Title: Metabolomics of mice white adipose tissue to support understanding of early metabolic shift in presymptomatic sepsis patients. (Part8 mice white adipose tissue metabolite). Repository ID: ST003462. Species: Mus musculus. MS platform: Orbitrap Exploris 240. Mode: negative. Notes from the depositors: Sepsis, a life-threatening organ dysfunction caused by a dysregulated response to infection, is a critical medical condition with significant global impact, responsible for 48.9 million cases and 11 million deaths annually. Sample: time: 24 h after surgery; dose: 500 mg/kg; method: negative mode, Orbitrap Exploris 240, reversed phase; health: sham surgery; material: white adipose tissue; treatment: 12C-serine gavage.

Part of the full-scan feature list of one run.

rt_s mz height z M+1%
416 131.071 3.5e4 - -
416 176.906 3.2e4 - -
416 130.875 4.3e4 - -
417 339.807 5.7e4 - -
417 204.897 4.9e4 - -
417 261.901 2.7e4 - -
417 384.175 6.8e4 - -
417 333.178 4.1e4 - -
417 203.074 2.8e4 - -
419 280.952 8.3e4 - -
420 171.066 1.1e5 - -
420 199.043 5.8e4 - -
420 134.914 2.8e4 - -
421 180.989 1.3e5 - -
421 226.892 5.7e4 - -
421 137.024 3.3e4 - -
422 330.827 3.6e4 - -
422 228.908 3.1e4 - -
422 161.046 2.9e4 - -
423 274.112 9.9e4 - -
423 377.912 9.5e4 - -
423 387.941 8.7e4 - -
423 225.008 4.8e4 - -
423 243.124 3.6e4 - -
423 112.989 3.1e4 - -
423 313.978 2.8e4 - -
423 334.036 6.9e4 - -
423 324.007 5.9e4 - -
423 157.087 4.1e4 - -
423 146.935 2.7e4 - -
424 182.989 8.3e4 - -
425 285.080 6.7e4 - -
425 378.845 3.0e4 - -
425 230.986 1.1e5 - -
425 263.866 2.8e4 - -
426 261.134 1.1e5 - -
426 227.093 1.1e5 - -
426 133.907 7.2e4 - -
426 394.817 3.2e4 - -
428 205.014 4.1e4 - -
428 160.976 2.9e4 - -
428 105.017 2.8e4 - -
429 213.015 4.5e4 - -
429 126.905 2.9e4 - -
430 297.926 2.7e4 - -
431 157.087 5.9e4 - -
431 209.923 2.9e4 - -
431 173.909 3.3e4 - -
431 174.908 2.8e4 - -
431 195.103 2.8e4 - -
432 152.978 5.1e4 - -
433 204.018 2.8e4 - -
433 294.870 2.9e4 - -
434 173.082 5.5e4 - -
434 223.901 5.1e4 - -
434 121.029 3.6e4 - -
434 476.831 3.1e4 - -
435 294.982 5.4e4 - -
435 230.986 5.3e4 - -
435 360.239 4.6e4 - -
435 167.108 4.4e4 - -
435 185.082 1.0e5 - -
435 249.032 9.0e4 - -
435 377.951 5.5e4 - -
435 243.124 4.3e4 - -
435 171.066 3.4e4 - -
436 289.906 1.4e5 - -
436 307.968 9.7e4 - -
436 291.903 9.6e4 - -
436 410.896 8.4e4 - -
436 297.939 8.1e4 - -
436 353.970 6.0e4 - -
436 265.974 5.8e4 - -
436 247.963 5.4e4 - -
436 494.879 5.0e4 - -
436 312.912 4.6e4 - -
436 326.954 3.9e4 - -
436 199.098 2.9e4 - -
437 125.097 1.4e5 - -
437 332.020 9.3e4 - -
437 209.079 8.6e4 - -
437 352.933 8.3e4 - -
437 535.997 6.4e4 - -
437 287.023 6.3e4 - -
437 287.044 6.1e4 - -
437 299.096 6.0e4 - -
437 321.991 5.4e4 - -
437 243.036 4.8e4 - -
437 276.994 4.7e4 - -
437 277.016 4.7e4 - -
437 305.013 2.9e4 - -
437 225.025 1.2e5 - -
437 242.038 6.9e4 - -
437 337.961 4.6e4 - -
438 353.013 1.1e5 1 32
438 225.008 1.0e5 - -
438 155.071 5.1e4 - -
439 317.037 4.8e4 - -
439 362.031 5.8e4 - -
439 255.070 5.2e4 - -
439 301.006 4.3e4 - -
439 340.019 4.3e4 - -
439 247.136 3.7e4 - -
440 271.166 4.1e4 - -
440 257.913 3.0e4 - -
441 145.087 5.8e4 - -
441 214.145 1.4e5 - -
441 303.145 4.1e4 - -
442 417.951 1.1e5 - -
442 375.024 3.6e4 - -
443 357.197 1.1e5 - -
443 255.062 9.4e4 - -
443 371.255 5.5e4 - -
444 357.966 1.1e5 - -
444 224.027 9.6e4 - -
444 383.965 7.9e4 - -
444 225.025 7.7e4 - -
444 398.939 7.7e4 - -
444 102.934 5.5e4 - -
444 690.749 3.0e4 - -
445 287.198 1.3e5 - -
445 758.682 3.6e4 - -
445 179.903 2.7e4 - -
445 94.917 2.7e4 - -
446 210.077 6.0e4 - -
447 428.932 6.8e4 - -
447 380.033 6.6e4 - -
447 239.990 5.3e4 - -
447 413.959 4.9e4 - -
448 152.035 5.5e4 - -
448 317.037 4.2e4 - -
449 338.005 5.5e4 - -
449 406.021 4.7e4 - -
449 403.198 3.7e4 - -
449 306.908 3.4e4 - -
449 165.979 1.4e5 - -
449 348.033 9.1e4 - -
449 261.098 3.7e4 - -
449 159.103 3.3e4 - -
449 307.104 3.0e4 - -
450 102.933 4.4e4 - -
450 598.779 2.7e4 - -
451 287.045 1.1e5 - -
451 375.933 9.1e4 - -
451 395.892 3.4e4 - -
451 83.931 2.9e4 - -
452 102.934 6.9e4 - -
453 185.118 8.4e4 - -
453 190.948 5.4e4 - -
453 419.941 3.6e4 - -
453 188.951 9.6e4 - -
453 144.962 6.4e4 - -
453 294.065 6.4e4 - -
453 391.945 2.8e4 - -
454 429.970 1.4e5 1 26
454 464.803 5.2e4 - -
455 417.213 6.4e4 - -
455 256.921 2.8e4 - -
455 152.035 1.3e5 - -
455 345.155 8.4e4 - -
455 461.960 7.2e4 - -
455 133.907 6.3e4 - -
455 389.948 4.5e4 - -
455 219.951 4.4e4 - -
457 403.953 5.5e4 - -
457 519.947 3.4e4 - -
457 159.103 3.0e4 - -
457 690.694 2.7e4 - -
457 465.947 4.5e4 - -
457 532.789 3.2e4 - -
457 377.058 3.1e4 - -
457 174.926 2.7e4 - -
458 133.906 6.5e4 - -
458 386.859 3.5e4 - -
458 399.977 1.1e5 - -
458 221.082 5.9e4 - -
458 616.769 3.3e4 - -
458 410.812 3.1e4 - -
459 475.975 1.2e5 1 37
459 608.735 4.2e4 - -
459 442.167 3.9e4 - -
459 241.145 2.8e4 - -
459 402.867 2.7e4 - -
460 443.968 8.2e4 - -
460 445.046 4.8e4 - -
460 756.740 3.3e4 - -
460 505.801 3.0e4 - -
460 478.777 5.6e4 - -
460 147.942 3.4e4 - -
460 398.887 3.4e4 - -
460 738.767 3.4e4 - -
460 147.947 3.0e4 - -
460 305.861 3.0e4 - -
461 373.045 1.1e5 - -
461 505.049 9.2e4 - -
461 491.971 5.0e4 - -
461 511.828 3.0e4 - -
462 329.085 8.8e4 - -
462 479.944 7.3e4 1 39
462 490.973 7.2e4 - -
